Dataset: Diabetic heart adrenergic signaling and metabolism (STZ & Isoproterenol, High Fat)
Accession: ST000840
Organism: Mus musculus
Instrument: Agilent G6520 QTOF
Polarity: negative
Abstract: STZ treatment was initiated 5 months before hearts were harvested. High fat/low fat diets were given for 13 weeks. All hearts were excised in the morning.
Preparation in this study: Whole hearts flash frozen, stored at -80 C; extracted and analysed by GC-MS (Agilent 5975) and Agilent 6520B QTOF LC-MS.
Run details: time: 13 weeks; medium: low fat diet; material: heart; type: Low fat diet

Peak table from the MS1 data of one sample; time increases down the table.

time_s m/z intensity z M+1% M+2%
1791 644.480 1.2e3 - - -
1793 232.912 1.1e3 - - -
1793 796.283 1.0e3 - - -
1794 443.113 1.3e3 - - -
1794 442.115 1.2e3 - - -
1794 825.568 1.1e3 - - -
1795 780.480 9.2e2 - - -
1795 227.189 8.9e2 - - -
1798 233.032 9.4e2 - - -
1799 211.070 1.3e3 - - -
1799 826.573 9.8e2 1 38 -
1800 766.504 9.3e2 - - -
1802 847.493 8.2e2 - - -
1803 825.573 1.2e3 - - -
1803 769.484 1.0e3 - - -
1803 959.942 1.4e3 - - -
1804 211.068 1.6e3 - - -
1804 838.514 8.2e2 - - -
1805 832.551 2.7e3 - - -
1805 636.188 8.2e2 - - -
1806 780.473 8.4e2 - - -
1806 732.502 8.3e2 - - -
1807 784.463 1.2e3 1 45 -
1808 257.913 8.5e2 - - -
1808 1121.982 8.4e2 - - -
1809 822.526 1.4e3 - - -
1809 766.518 8.7e2 - - -
1810 865.547 2.5e3 - - -
1812 846.502 2.0e3 - - -
1812 331.255 1.4e3 - - -
1813 828.961 1.3e3 1 27 -
1813 769.501 1.1e3 - - -
1813 289.044 8.6e2 - - -
1813 282.237 8.4e2 - - -
1814 866.547 1.2e3 - - -
1814 407.140 9.5e2 - - -
1814 840.535 8.1e2 - - -
1816 838.522 9.6e2 - - -
1819 777.509 1.3e3 - - -
1821 797.518 9.5e2 - - -
1821 802.515 8.6e2 - - -
1822 232.910 9.9e2 - - -
1823 791.527 2.1e3 - - -
1825 847.520 1.4e3 - - -
1826 938.966 9.8e2 - - -
1827 289.046 8.5e2 - - -
1829 465.106 1.4e3 1 41 -
1830 732.500 1.5e3 - - -
1831 116.955 1.4e3 - - -
1834 232.911 1.1e3 - - -
1834 637.184 9.7e2 1 52 -
1836 766.507 1.0e3 - - -
1836 208.060 1.0e3 - - -
1836 780.475 8.7e2 1 55 -
1837 120.031 8.9e2 - - -
1838 848.518 2.1e3 - - -
1838 247.035 1.0e3 - - -
1840 257.911 1.0e3 - - -
1842 248.963 1.3e3 - - -
1842 519.089 9.6e2 - - -
1843 479.157 9.3e2 - - -
1843 802.521 8.8e2 - - -
1843 629.525 8.1e2 - - -
1844 275.095 9.6e2 - - -
1844 817.562 8.8e2 - - -
1845 801.529 8.2e2 - - -
1846 849.519 1.3e3 - - -
1847 833.546 1.1e3 - - -
1848 248.960 1.2e3 - - -
1849 780.477 8.5e2 - - -
1850 331.252 1.4e3 - - -
1850 726.517 1.3e3 - - -
1850 1187.707 8.5e2 - - -
1851 289.044 9.9e2 - - -
1852 285.085 1.2e3 1 28 -
1852 280.223 1.0e3 - - -
1854 282.239 9.5e2 - - -
1855 812.505 2.5e3 - - -
1855 744.530 1.3e3 - - -
1856 701.474 9.1e2 - - -
1857 232.911 9.3e2 - - -
1857 833.534 8.2e2 - - -
1858 890.538 1.5e3 - - -
1859 670.512 9.6e2 - - -
1860 911.532 2.1e3 1 61 -
1861 211.067 1.4e3 - - -
1863 732.492 1.6e3 1 52 -
1863 247.035 8.7e2 - - -
1863 804.452 8.4e2 - - -
1865 889.540 4.0e3 - - -
1867 442.116 1.1e3 - - -
1867 745.501 9.3e2 - - -
1868 814.508 1.3e3 - - -
1869 745.485 9.9e2 - - -
1870 804.463 8.6e2 - - -
1871 791.526 1.3e3 - - -
1871 208.059 9.5e2 - - -
1871 465.114 9.1e2 - - -
1871 227.189 9.1e2 - - -
1871 670.526 8.5e2 - - -
1872 733.481 1.2e3 - - -
1873 759.542 2.2e3 - - -
1873 407.137 8.9e2 - - -
1874 959.939 1.4e3 - - -
1874 760.505 8.9e2 - - -
1875 701.480 1.1e3 - - -
1877 786.496 1.9e3 - - -
1879 673.455 3.4e3 - - -
1879 740.489 1.1e3 - - -
1879 854.532 8.6e2 - - -
1881 793.542 2.2e3 - - -
1881 233.029 9.0e2 - - -
1882 809.550 1.1e3 - - -
1883 804.444 1.3e3 - - -
1883 832.523 8.6e2 - - -
1886 285.084 1.0e3 - - -
1887 841.544 9.4e2 - - -
1888 745.510 9.2e2 - - -
1888 407.144 8.5e2 - - -
1889 726.514 1.3e3 - - -
1889 232.989 8.5e2 - - -
1890 792.539 3.8e3 - - -
1890 198.943 1.1e3 - - -
1890 670.537 8.4e2 - - -
1890 798.517 8.1e2 - - -
1893 834.507 1.2e3 - - -
1893 112.044 9.4e2 - - -
1894 1025.325 9.5e2 - - -
1894 702.486 9.2e2 - - -
1895 733.491 1.3e3 - - -
1896 695.437 1.5e3 - - -
1896 275.096 8.3e2 - - -
1897 744.526 1.6e3 - - -
1898 732.486 2.2e3 - - -
1899 636.187 8.1e2 - - -
1900 479.156 9.7e2 - - -
1900 257.912 8.2e2 - - -
1901 866.535 9.1e2 - - -
1902 289.043 8.3e2 - - -
1905 700.477 2.9e3 - - -
1905 406.141 2.8e3 - - -
1905 840.541 1.6e3 - - -
1907 1026.326 9.3e2 - - -
1908 1023.325 1.1e3 - - -
1912 899.534 2.3e3 - - -
1913 674.460 1.7e3 1 43 -
1913 227.188 9.0e2 - - -
1914 809.551 1.2e3 - - -
1916 797.519 2.3e3 - - -
1916 303.216 8.3e2 - - -
1917 804.447 1.8e3 - - -
1917 285.086 1.5e3 - - -
1917 784.558 8.6e2 - - -
1918 768.503 3.1e3 1 52 -
1918 744.525 1.9e3 - - -
1918 256.223 1.3e3 - - -
1918 1024.330 1.1e3 1 89 -
1919 465.110 1.3e3 - - -
1920 758.540 4.0e3 - - -
1920 823.538 1.2e3 - - -
1920 592.336 8.3e2 2 54 -
1921 900.538 1.4e3 1 47 -
1921 873.557 8.5e2 - - -
1922 745.499 8.8e2 - - -
1922 120.030 8.3e2 - - -
1924 770.513 1.3e3 - - -
1924 751.492 8.4e2 - - -
1926 701.482 1.3e3 - - -
1927 806.440 1.3e3 - - -
1927 208.061 8.5e2 - - -
1928 479.156 1.1e3 1 33 -
1930 303.219 9.5e2 - - -
1931 282.237 1.0e3 - - -
1933 805.449 1.2e3 - - -
1934 786.498 3.2e3 - - -
1934 733.483 9.9e2 - - -
1935 289.045 1.1e3 - - -
1936 849.527 1.1e3 - - -
1936 282.240 8.7e2 - - -
1937 465.107 1.2e3 1 45 -
1938 227.191 8.2e2 - - -
1938 247.034 8.1e2 - - -
1939 849.533 9.5e2 - - -
1942 766.503 3.1e3 - - -
1945 253.204 9.7e2 - - -
1947 285.084 1.5e3 - - -
1947 331.251 1.4e3 - - -
1947 198.943 9.6e2 - - -
1951 769.502 1.5e3 - - -
1951 280.222 1.3e3 - - -
1952 442.120 8.6e2 - - -
1953 787.499 1.5e3 - - -
1956 407.139 1.2e3 - - -
1957 303.215 1.2e3 - - -
1957 271.086 9.8e2 - - -
1958 327.218 1.6e3 - - -
1959 830.462 1.6e3 1 55 -
1960 824.516 1.5e3 1 58 -
1960 422.212 8.1e2 - - -
1961 733.492 1.0e3 - - -
